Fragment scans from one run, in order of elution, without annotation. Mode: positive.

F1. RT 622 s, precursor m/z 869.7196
| 86.0972 | 17 |
| 125.0002 | 9 |
| 184.0736 | 100 |
| 811.6714 | 10 |

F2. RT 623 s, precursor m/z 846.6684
| 86.0971 | 12 |
| 125.0001 | 6 |
| 184.0736 | 100 |
| 788.6173 | 17 |
| 789.6202 | 5 |

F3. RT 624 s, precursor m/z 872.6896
| 86.0971 | 16 |
| 125.0001 | 8 |
| 184.0736 | 100 |
| 185.0772 | 8 |
| 814.6316 | 13 |
| 815.6323 | 4 |

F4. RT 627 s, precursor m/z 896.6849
| 86.0971 | 21 |
| 125.0002 | 11 |
| 184.0736 | 100 |
| 838.6317 | 22 |
| 839.6371 | 8 |

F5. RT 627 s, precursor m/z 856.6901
| 86.0972 | 16 |
| 125.0002 | 7 |
| 184.0737 | 100 |
| 798.6380 | 17 |
| 799.6423 | 6 |

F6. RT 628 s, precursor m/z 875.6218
| 86.0971 | 24 |
| 125.0002 | 11 |
| 184.0736 | 100 |
| 185.0773 | 14 |
| 186.0781 | 5 |
| 624.5703 | 7 |
| 807.6368 | 11 |
| 808.6385 | 4 |
| 816.6390 | 8 |
| 817.6432 | 4 |

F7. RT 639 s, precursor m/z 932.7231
| 86.0972 | 20 |
| 125.0001 | 12 |
| 184.0736 | 100 |
| 874.6703 | 25 |
| 875.6698 | 10 |

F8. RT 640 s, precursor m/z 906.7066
| 86.0971 | 19 |
| 125.0003 | 8 |
| 184.0736 | 100 |
| 848.6531 | 22 |
| 849.6556 | 8 |

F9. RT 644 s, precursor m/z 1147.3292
| 91.0581 | 88 |
| 149.0452 | 18 |
| 167.0556 | 37 |
| 223.0633 | 12 |
| 225.0431 | 40 |
| 226.0432 | 8 |
| 239.0949 | 18 |
| 266.9998 | 10 |
| 268.9781 | 12 |
| 281.0506 | 11 |
| 283.0297 | 13 |
| 285.0100 | 88 |
| 286.0104 | 24 |
| 297.0823 | 7 |
| 299.0620 | 91 |
| 300.0627 | 23 |
| 303.0207 | 8 |
| 324.9866 | 7 |
| 341.0161 | 7 |
| 342.9972 | 9 |
| 344.9734 | 8 |
| 355.0703 | 100 |
| 356.0705 | 33 |
| 357.0686 | 13 |
| 359.0288 | 69 |
| 360.0287 | 19 |
| 361.0267 | 7 |
| 371.1016 | 63 |
| 372.1024 | 22 |
| 373.1008 | 7 |
| 429.0893 | 48 |
| 430.0913 | 19 |
| 431.0889 | 9 |
| 445.1210 | 33 |
| 446.1214 | 14 |
| 503.1057 | 10 |

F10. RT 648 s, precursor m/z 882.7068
| 86.0972 | 16 |
| 125.0003 | 10 |
| 184.0737 | 100 |
| 824.6541 | 20 |
| 825.6566 | 7 |

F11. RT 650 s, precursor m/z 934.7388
| 86.0972 | 17 |
| 125.0001 | 10 |
| 184.0736 | 100 |
| 876.6850 | 22 |
| 877.6886 | 10 |

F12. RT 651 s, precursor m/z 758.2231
| 73.0476 | 57 |
| 86.0972 | 14 |
| 91.0580 | 52 |
| 125.0002 | 5 |
| 149.0451 | 29 |
| 167.0558 | 45 |
| 184.0736 | 52 |
| 221.0843 | 9 |
| 225.0431 | 28 |
| 239.0950 | 21 |
| 281.0512 | 11 |
| 283.0291 | 9 |
| 285.0095 | 15 |
| 299.0620 | 100 |
| 300.0620 | 14 |
| 324.9887 | 4 |
| 344.9762 | 16 |
| 355.0704 | 19 |
| 359.0287 | 30 |
| 360.0294 | 5 |
| 415.0370 | 13 |
| 429.0888 | 24 |
| 430.0902 | 5 |
| 503.1079 | 27 |
| 504.1107 | 8 |
| 758.2222 | 14 |

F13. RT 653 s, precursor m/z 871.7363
| 86.0972 | 15 |
| 125.0002 | 9 |
| 184.0736 | 100 |
| 813.6855 | 12 |

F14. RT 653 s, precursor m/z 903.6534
| 86.0972 | 32 |
| 125.0002 | 8 |
| 146.9821 | 8 |
| 184.0737 | 100 |
| 185.0770 | 10 |
| 652.5998 | 26 |
| 653.6018 | 8 |
| 776.5891 | 7 |
| 835.6657 | 33 |
| 836.6750 | 15 |

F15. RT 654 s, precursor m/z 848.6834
| 86.0971 | 15 |
| 125.0004 | 7 |
| 184.0736 | 100 |
| 185.0772 | 11 |
| 186.0783 | 5 |
| 662.6152 | 4 |
| 789.6804 | 6 |
| 790.6345 | 10 |

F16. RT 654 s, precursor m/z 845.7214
| 86.0971 | 14 |
| 125.0002 | 8 |
| 184.0736 | 100 |
| 787.6700 | 11 |

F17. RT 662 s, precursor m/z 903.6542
| 86.0971 | 21 |
| 125.0002 | 12 |
| 184.0736 | 100 |
| 185.0772 | 7 |

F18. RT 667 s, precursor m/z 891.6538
| 71.0738 | 5 |
| 86.0972 | 39 |
| 146.9820 | 31 |
| 184.0739 | 14 |
| 640.6011 | 71 |
| 641.6049 | 25 |
| 764.5940 | 25 |
| 765.5991 | 7 |
| 823.6671 | 100 |
| 824.6703 | 35 |

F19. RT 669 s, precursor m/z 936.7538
| 86.0972 | 17 |
| 125.0002 | 10 |
| 184.0736 | 100 |
| 878.7006 | 24 |
| 879.7039 | 7 |

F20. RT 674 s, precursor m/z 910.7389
| 86.0970 | 18 |
| 184.0735 | 100 |
| 820.7910 | 4 |
| 852.6935 | 29 |
| 853.6830 | 14 |

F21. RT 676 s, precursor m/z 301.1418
| 59.0613 | 1 |
| 88.1125 | 1 |
| 102.0921 | 1 |
| 106.0653 | 2 |
| 301.1416 | 100 |

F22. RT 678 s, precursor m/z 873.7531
| 86.0972 | 14 |
| 125.0002 | 7 |
| 184.0736 | 100 |
| 815.7008 | 11 |

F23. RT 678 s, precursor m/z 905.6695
| 86.0971 | 31 |
| 125.0002 | 11 |
| 146.9820 | 12 |
| 184.0736 | 100 |
| 185.0772 | 6 |
| 654.6161 | 27 |
| 655.6209 | 10 |
| 778.6092 | 9 |
| 837.6825 | 42 |
| 838.6853 | 18 |

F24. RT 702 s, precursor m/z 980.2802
| 73.0476 | 60 |
| 88.1128 | 6 |
| 91.0581 | 71 |
| 149.0450 | 25 |
| 167.0557 | 48 |
| 221.0847 | 14 |
| 225.0431 | 43 |
| 239.0952 | 57 |
| 240.0967 | 5 |
| 281.0511 | 12 |
| 283.0303 | 9 |
| 285.0100 | 24 |
| 286.0116 | 5 |
| 295.1027 | 7 |
| 299.0622 | 100 |
| 300.0633 | 13 |
| 324.9872 | 5 |
| 341.0170 | 4 |
| 342.9982 | 8 |
| 344.9766 | 19 |
| 355.0708 | 47 |
| 356.0714 | 6 |
| 359.0287 | 46 |
| 360.0275 | 7 |
| 369.1230 | 6 |
| 415.0391 | 9 |
| 418.9962 | 6 |
| 429.0896 | 49 |
| 430.0905 | 8 |
| 503.1089 | 35 |
| 504.1070 | 7 |
| 980.2729 | 6 |

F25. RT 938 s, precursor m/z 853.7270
| 67.0551 | 10 |
| 71.0865 | 12 |
| 75.9200 | 6 |
| 81.0706 | 11 |
| 95.0865 | 8 |
| 97.0550 | 7 |
| 123.1178 | 10 |
| 157.8636 | 7 |
| 171.0905 | 7 |
| 580.5341 | 10 |
| 853.7221 | 100 |

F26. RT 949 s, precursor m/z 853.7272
| 62.8955 | 5 |
| 69.0708 | 6 |
| 81.0708 | 9 |
| 85.1020 | 9 |
| 95.0865 | 11 |
| 111.8996 | 6 |
| 189.8403 | 6 |
| 321.6916 | 7 |
| 755.2168 | 7 |
| 853.7221 | 100 |

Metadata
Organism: Homo sapiens
Study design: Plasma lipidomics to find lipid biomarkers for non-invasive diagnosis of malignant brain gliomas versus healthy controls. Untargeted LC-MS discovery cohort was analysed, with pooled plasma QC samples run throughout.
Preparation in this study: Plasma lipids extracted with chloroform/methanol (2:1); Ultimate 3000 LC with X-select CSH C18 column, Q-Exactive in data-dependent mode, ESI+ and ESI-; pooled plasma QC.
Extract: chloroform/methanol (2:1)
Material: plasma
Project: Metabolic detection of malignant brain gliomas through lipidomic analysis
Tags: Malignant brain gliomas, Lipidomics
MassIVE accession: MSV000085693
